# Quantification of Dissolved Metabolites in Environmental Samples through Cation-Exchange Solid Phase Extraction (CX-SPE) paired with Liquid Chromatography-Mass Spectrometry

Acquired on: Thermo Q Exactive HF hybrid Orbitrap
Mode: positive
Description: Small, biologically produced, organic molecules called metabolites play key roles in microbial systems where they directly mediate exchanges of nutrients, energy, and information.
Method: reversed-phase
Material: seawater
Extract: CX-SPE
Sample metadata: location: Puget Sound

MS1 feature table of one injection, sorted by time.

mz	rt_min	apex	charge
422.295	13.06	2.2e5	1
102.092	13.06	1.6e5	-
463.321	13.06	1.5e5	1
465.269	13.06	8.2e4	-
303.305	13.06	7.5e4	-
242.199	13.06	7.4e4	-
336.732	13.06	7.3e4	-
339.963	13.06	6.6e4	-
143.061	13.06	3.2e5	-
91.030	13.06	1.7e5	-
360.324	13.06	1.6e5	1
95.050	13.06	1.3e5	-
237.661	13.06	1.2e5	2
282.279	13.06	8.2e4	-
453.292	13.06	8.0e4	-
224.113	13.06	6.6e4	-
436.343	13.07	1.5e5	1
222.832	13.07	7.6e4	-
413.267	13.07	1.9e5	1
124.041	13.07	8.3e4	-
102.028	13.09	7.7e4	-
392.238	13.09	2.8e5	1
102.041	13.09	8.1e4	-
205.017	13.10	2.0e5	-
158.986	13.11	6.6e4	-
628.196	13.11	2.2e5	1
423.309	13.19	2.1e5	1
352.358	13.19	9.0e4	-
492.427	13.19	7.5e4	-
95.050	13.19	1.2e5	-
124.042	13.19	8.1e4	-
91.030	13.25	1.8e5	-
124.041	13.26	7.5e4	-
448.401	13.28	8.3e4	-
102.092	13.29	1.5e5	-
188.564	13.30	1.7e5	-
95.050	13.35	1.0e5	-
102.041	13.35	9.5e4	-
102.092	13.36	1.6e5	-
125.046	13.40	6.7e4	-
91.030	13.41	1.5e5	-
102.092	13.41	1.4e5	-
95.050	13.44	8.8e4	-
188.564	13.46	1.6e5	-
102.092	13.47	1.5e5	-
102.041	13.47	7.9e4	-
419.316	13.48	7.0e4	-
124.041	13.49	7.4e4	-
95.050	13.50	9.7e4	-
193.974	13.52	8.5e4	-
188.564	13.54	1.7e5	-
102.092	13.55	1.4e5	-
91.030	13.55	1.6e5	-
91.030	13.59	1.7e5	-
288.039	13.62	7.6e4	-
102.041	13.62	6.9e4	-
95.050	13.63	8.9e4	-
702.214	13.64	1.9e5	1
91.030	13.64	1.6e5	-
102.092	13.67	1.4e5	-
91.030	13.70	1.6e5	-
368.154	13.71	1.1e5	1
124.041	13.73	6.6e4	-
102.028	13.74	6.7e4	-
553.391	13.85	1.4e5	1
576.466	13.86	9.9e4	-
94.546	13.86	9.9e4	-
102.041	13.86	6.9e4	-
91.030	13.89	1.7e5	-
102.092	13.94	1.5e5	-
91.030	13.94	1.5e5	-
368.389	13.95	1.2e5	1
91.030	14.01	1.5e5	-
670.469	14.01	8.3e4	1
509.505	14.02	7.8e4	-
91.030	14.03	1.4e5	-
102.092	14.09	1.4e5	-
91.030	14.11	1.6e5	-
776.233	14.11	1.5e5	1
102.041	14.11	6.9e4	-
564.430	14.14	1.0e5	1
484.473	14.14	1.5e5	1
91.030	14.17	1.6e5	-
139.988	14.18	2.2e5	-
230.118	14.18	6.7e4	-
216.097	14.24	8.3e4	-
141.984	14.24	8.2e4	-
91.030	14.25	1.7e5	-
102.092	14.26	1.4e5	-
91.030	14.28	1.6e5	-
128.107	14.28	7.7e4	-
102.092	14.29	1.4e5	-
111.522	14.31	6.8e4	-
91.030	14.31	1.7e5	-
698.500	14.35	7.5e4	1
582.594	14.39	1.6e5	1
181.015	14.39	1.5e5	-
559.518	14.40	2.8e5	1
91.030	14.49	1.6e5	-
850.252	14.51	9.8e4	1
